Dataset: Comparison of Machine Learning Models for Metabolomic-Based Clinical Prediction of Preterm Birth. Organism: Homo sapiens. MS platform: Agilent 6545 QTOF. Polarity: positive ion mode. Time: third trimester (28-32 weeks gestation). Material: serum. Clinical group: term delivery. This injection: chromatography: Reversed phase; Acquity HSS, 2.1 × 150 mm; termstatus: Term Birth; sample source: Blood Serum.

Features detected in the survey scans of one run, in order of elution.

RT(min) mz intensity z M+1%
4.12 255.083 1.5e3 - -
4.12 316.685 6.7e2 - -
4.12 212.097 5.9e2 - -
4.13 398.204 7.2e2 - -
4.13 442.243 6.6e2 - -
4.13 839.450 1.3e3 1 42
4.13 243.083 9.3e2 - -
4.13 264.124 8.8e2 - -
4.13 472.241 7.4e2 - -
4.13 168.075 5.2e2 - -
4.14 177.100 7.3e2 - -
4.14 129.091 6.8e2 - -
4.14 203.138 3.6e3 1 8
4.14 95.049 1.1e3 - -
4.14 601.319 1.0e3 1 43
4.14 186.068 9.8e2 - -
4.14 191.066 5.2e2 - -
4.14 227.124 5.1e2 - -
4.15 251.125 3.8e3 1 14
4.15 141.091 9.8e2 - -
4.15 307.162 9.6e2 - -
4.15 153.090 6.4e2 - -
4.15 163.073 3.8e3 - -
4.17 245.185 3.8e3 1 16
4.17 221.128 1.6e3 - -
4.17 322.211 5.6e2 - -
4.17 265.120 3.6e3 1 16
4.17 753.449 2.6e3 1 30
4.17 201.109 1.3e3 - -
4.17 205.084 9.2e2 - -
4.17 202.596 8.4e2 - -
4.18 253.154 7.7e2 - -
4.18 152.036 6.1e2 - -
4.18 305.147 7.9e2 - -
4.18 149.023 7.6e2 - -
4.18 140.012 5.2e2 - -
4.19 263.052 3.2e3 1 13
4.19 213.073 2.4e3 - -
4.19 223.059 6.9e2 - -
4.19 202.047 6.3e2 - -
